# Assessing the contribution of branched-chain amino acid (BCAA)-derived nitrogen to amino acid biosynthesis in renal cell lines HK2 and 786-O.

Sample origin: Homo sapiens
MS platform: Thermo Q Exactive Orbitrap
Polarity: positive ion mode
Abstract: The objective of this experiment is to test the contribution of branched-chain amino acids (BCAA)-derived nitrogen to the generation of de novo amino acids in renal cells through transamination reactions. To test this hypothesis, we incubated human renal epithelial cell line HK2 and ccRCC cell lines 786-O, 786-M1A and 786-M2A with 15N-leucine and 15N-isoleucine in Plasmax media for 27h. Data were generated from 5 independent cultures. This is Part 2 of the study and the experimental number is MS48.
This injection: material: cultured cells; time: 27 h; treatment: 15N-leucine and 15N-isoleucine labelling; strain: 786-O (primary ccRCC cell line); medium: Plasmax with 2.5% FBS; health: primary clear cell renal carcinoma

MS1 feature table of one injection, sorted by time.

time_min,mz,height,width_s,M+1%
6.20,443.073,9.9e4,11,-
6.22,116.078,1.0e6,12,-
6.22,444.068,6.9e5,27,18
6.22,158.094,5.9e5,24,-
6.22,310.151,1.7e5,24,-
6.22,91.988,8.7e4,12,-
6.24,116.086,8.6e5,16,-
6.24,117.061,3.0e5,21,-
6.24,108.081,2.1e5,29,-
6.24,94.065,1.2e5,44,-
6.24,272.024,1.0e5,12,-
6.27,116.092,7.9e5,7,-
6.27,117.062,6.6e5,12,-
6.27,98.060,3.3e5,10,-
6.27,107.070,2.4e5,125,-
6.27,117.032,1.7e5,25,-
6.29,253.115,7.1e5,17,-
6.29,328.154,5.3e5,21,-
6.29,254.112,2.3e5,12,-
6.29,506.346,1.1e5,26,-
6.31,232.130,4.0e5,15,-
6.31,288.224,3.8e5,9,-
6.33,154.026,2.9e5,11,-
6.33,90.091,2.6e5,72,-
6.33,498.279,2.4e5,11,-
6.33,311.073,9.9e4,14,-
6.35,240.170,1.0e5,5,-
6.35,80.049,8.8e4,17,-
6.37,275.951,3.8e5,12,-
6.37,116.172,3.4e5,22,-
6.37,333.055,3.3e5,17,-
6.37,207.159,2.4e5,6,-
6.37,292.035,1.3e5,17,-
6.39,297.079,2.8e5,12,-
6.41,117.077,6.8e5,6,-
6.41,117.081,4.6e5,21,-
6.41,139.049,2.8e5,6,-
6.41,213.093,2.3e5,84,-
6.41,117.086,2.2e5,16,-
6.41,277.948,1.3e5,11,-
6.41,562.409,1.0e5,11,-
6.43,316.284,3.1e5,9,-
6.43,122.096,2.6e5,29,-
6.43,217.992,2.1e5,10,-
6.43,223.096,1.1e5,30,-
6.43,106.086,8.3e4,38,-
6.45,116.087,7.5e5,5,-
6.45,344.034,2.1e5,5,-
6.45,333.909,1.0e5,12,-
6.45,210.169,8.8e4,34,-
6.47,206.102,2.2e5,17,-
6.49,98.984,7.0e5,12,-
6.49,80.948,3.8e5,20,-
6.49,146.980,3.7e5,20,-
6.49,289.256,1.9e5,6,-
6.49,139.018,1.6e5,9,-
6.49,168.123,9.5e4,30,-
6.49,612.180,8.9e4,24,-
6.49,159.065,8.5e4,17,-
6.51,276.195,3.8e5,17,-
6.51,380.336,2.1e5,4,-
6.51,143.081,1.6e5,6,-
6.51,260.221,1.5e5,12,-
6.54,346.030,1.9e5,25,-
6.54,128.143,1.7e5,14,-
6.54,383.216,1.4e5,10,-
6.54,128.070,1.4e5,15,-
6.54,242.157,1.4e5,6,-
6.54,264.159,1.3e5,16,-
6.54,117.053,1.3e5,11,-
6.56,158.081,1.7e5,11,-
6.56,284.098,1.5e5,11,-
6.56,256.820,1.5e5,4,-
6.56,212.064,1.5e5,23,-
6.56,400.243,1.5e5,19,-
6.56,196.865,1.4e5,18,-
6.58,191.110,2.7e5,24,-
6.58,212.086,2.4e5,25,-
6.58,113.107,2.0e5,15,-
6.58,105.074,1.5e5,12,-
6.58,198.112,1.3e5,14,-
6.58,202.180,1.2e5,38,-
6.60,194.117,3.1e5,20,-
6.60,86.060,2.6e5,20,-
6.60,332.998,2.3e5,25,-
6.60,256.165,1.6e5,15,-
6.60,236.112,1.3e5,28,-
6.60,82.945,1.2e5,45,-
6.60,204.086,1.1e5,11,-
6.60,154.086,1.1e5,7,-
6.60,228.122,1.1e5,12,-
6.60,275.257,1.0e5,9,-
6.62,198.010,4.5e5,49,-
6.62,214.098,3.2e5,9,-
6.62,116.143,2.4e5,15,-
6.62,280.164,2.2e5,13,-
6.62,308.090,1.6e5,18,-
6.62,215.094,1.4e5,30,-
6.62,257.149,1.1e5,19,-
6.62,237.195,9.8e4,24,-
